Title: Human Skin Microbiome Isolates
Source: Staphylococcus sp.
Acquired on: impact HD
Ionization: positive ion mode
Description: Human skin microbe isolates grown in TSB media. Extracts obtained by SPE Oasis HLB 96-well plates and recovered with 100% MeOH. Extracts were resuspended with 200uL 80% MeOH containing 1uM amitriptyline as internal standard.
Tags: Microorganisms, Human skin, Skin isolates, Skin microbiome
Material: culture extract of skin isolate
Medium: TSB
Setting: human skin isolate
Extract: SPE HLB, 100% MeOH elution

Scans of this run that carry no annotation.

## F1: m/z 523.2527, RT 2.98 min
- 263.124|41
- 261.109|61
- 245.112|47
- 233.112|68
- 217.115|92
- 155.058|36
- 136.050|100
- 120.053|60
- 116.042|36
- 70.030|39

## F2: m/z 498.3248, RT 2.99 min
- 339.229|8
- 268.151|27
- 240.154|20
- 229.137|10
- 183.128|8
- 156.061|10
- 155.058|100
- 127.060|49
- 86.064|5
- 70.030|6

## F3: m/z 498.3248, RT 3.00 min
- 339.228|7
- 268.151|25
- 240.154|18
- 229.138|5
- 183.128|8
- 156.061|10
- 155.058|100
- 127.060|52
- 86.064|5
- 70.030|7

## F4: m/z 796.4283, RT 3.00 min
- 521.277|34
- 520.274|100
- 339.193|64
- 310.128|52
- 293.102|45
- 292.117|48
- 277.141|16
- 249.144|18
- 211.125|32
- 183.128|48

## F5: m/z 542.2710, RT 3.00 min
- 264.127|19
- 263.124|100
- 226.138|19
- 215.121|22
- 200.120|16
- 197.109|19
- 169.111|38
- 136.050|18
- 129.076|19
- 70.030|28

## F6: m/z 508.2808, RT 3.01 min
- 337.213|69
- 244.150|65
- 233.112|49
- 229.137|49
- 217.116|69
- 183.128|59
- 155.058|100
- 136.050|96
- 120.053|45
- 70.030|47

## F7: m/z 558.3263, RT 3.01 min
- 361.186|22
- 360.183|88
- 337.214|13
- 264.128|20
- 263.125|100
- 244.149|11
- 217.115|13
- 183.128|16
- 136.050|23
- 70.030|14

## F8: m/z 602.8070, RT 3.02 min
- 376.161|40
- 245.112|36
- 227.085|100
- 226.138|54
- 217.115|54
- 136.050|47
- 120.053|28
- 116.042|90
- 104.023|29
- 70.030|27

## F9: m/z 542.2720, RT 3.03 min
- 264.128|18
- 263.124|100
- 226.138|21
- 215.121|22
- 197.109|23
- 169.111|41
- 136.050|18
- 129.076|23
- 120.053|16
- 70.030|31

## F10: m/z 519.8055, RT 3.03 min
- 410.244|17
- 217.115|16
- 213.141|32
- 185.144|100
- 155.058|29
- 136.050|15
- 120.053|17
- 116.042|47
- 86.064|32
- 70.030|19

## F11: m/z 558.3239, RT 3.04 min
- 361.186|20
- 360.182|83
- 337.213|20
- 264.128|19
- 263.124|100
- 229.137|20
- 217.116|21
- 183.128|37
- 136.050|40
- 70.030|22

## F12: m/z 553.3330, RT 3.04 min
- 360.183|9
- 327.199|21
- 326.197|100
- 263.124|12
- 230.140|14
- 229.138|99
- 200.120|25
- 183.128|9
- 136.050|7
- 70.030|10

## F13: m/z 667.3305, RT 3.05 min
- 537.285|29
- 261.076|25
- 245.111|51
- 233.079|68
- 227.086|100
- 226.138|56
- 217.116|84
- 185.071|46
- 167.059|27
- 116.042|86

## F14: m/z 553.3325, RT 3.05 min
- 360.184|11
- 327.200|20
- 326.197|99
- 263.124|18
- 230.141|13
- 229.138|100
- 211.125|11
- 200.120|21
- 183.128|16
- 70.030|12

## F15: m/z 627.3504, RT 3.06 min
- 627.351|78
- 484.288|48
- 383.221|96
- 365.210|54
- 337.214|73
- 286.163|40
- 229.138|100
- 217.116|46
- 183.128|57
- 155.058|95

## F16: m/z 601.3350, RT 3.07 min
- 601.336|17
- 392.210|10
- 342.174|10
- 324.217|12
- 280.124|14
- 279.120|100
- 263.125|14
- 242.134|10
- 211.126|51
- 183.128|29

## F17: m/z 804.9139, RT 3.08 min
- 804.913|79
- 633.314|8
- 389.178|18
- 326.160|8
- 264.127|18
- 263.124|100
- 240.118|9
- 226.138|8
- 166.064|12
- 129.075|11

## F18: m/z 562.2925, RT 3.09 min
- 536.284|18
- 373.215|10
- 326.161|11
- 264.128|19
- 263.124|100
- 226.138|17
- 217.116|11
- 166.063|11
- 120.053|18
- 70.030|13

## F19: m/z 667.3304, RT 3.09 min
- 357.204|57
- 263.124|57
- 245.111|56
- 233.078|58
- 227.085|100
- 226.138|61
- 217.116|85
- 211.125|70
- 183.129|49
- 116.042|83

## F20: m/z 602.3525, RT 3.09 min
- 279.120|100
- 263.124|100
- 226.138|26
- 211.125|57
- 197.109|20
- 183.128|49
- 169.111|29
- 136.050|23
- 129.076|32
- 70.030|41

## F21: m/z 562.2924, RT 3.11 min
- 536.284|19
- 373.215|10
- 326.160|11
- 264.127|19
- 263.124|100
- 226.137|18
- 217.115|10
- 166.063|11
- 120.053|18
- 70.030|13

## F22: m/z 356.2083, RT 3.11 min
- 198.112|11
- 197.108|83
- 169.111|6
- 136.049|6
- 132.075|24
- 129.039|36
- 120.053|10
- 86.064|100
- 84.012|26
- 70.031|7

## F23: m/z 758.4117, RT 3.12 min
- 589.305|10
- 588.301|27
- 345.175|19
- 344.172|100
- 302.158|10
- 268.151|12
- 245.113|18
- 227.085|35
- 217.115|25
- 199.088|13

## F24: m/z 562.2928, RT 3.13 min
- 536.284|18
- 373.215|10
- 326.160|11
- 264.127|18
- 263.124|100
- 226.137|18
- 217.116|11
- 166.063|11
- 120.053|21
- 70.030|14

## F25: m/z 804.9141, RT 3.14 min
- 804.913|63
- 633.311|8
- 389.177|18
- 326.160|8
- 264.128|16
- 263.125|100
- 240.118|8
- 226.138|9
- 166.064|12
- 129.075|11

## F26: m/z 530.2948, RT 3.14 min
- 284.124|8
- 230.141|15
- 229.137|100
- 217.115|5
- 183.128|5
- 156.060|5
- 155.058|52
- 127.059|39
- 120.053|9
- 70.030|12

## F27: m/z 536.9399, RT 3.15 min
- 263.124|100
- 229.138|89
- 226.138|25
- 215.121|97
- 211.126|93
- 197.109|19
- 183.128|49
- 169.111|34
- 129.076|28
- 70.030|33

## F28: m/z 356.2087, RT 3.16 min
- 198.113|8
- 197.108|78
- 152.082|4
- 141.041|10
- 132.076|28
- 129.039|9
- 87.067|6
- 86.064|100
- 84.011|25

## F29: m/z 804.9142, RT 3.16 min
- 804.912|61
- 389.177|17
- 351.193|9
- 326.160|8
- 264.127|17
- 263.124|100
- 226.138|10
- 166.063|14
- 129.076|13
- 70.030|9

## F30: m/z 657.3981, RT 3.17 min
- 459.255|4
- 361.186|24
- 360.183|100
- 264.128|8
- 263.125|52
- 199.125|14
- 197.109|6
- 195.093|3
- 171.127|8
- 169.111|3
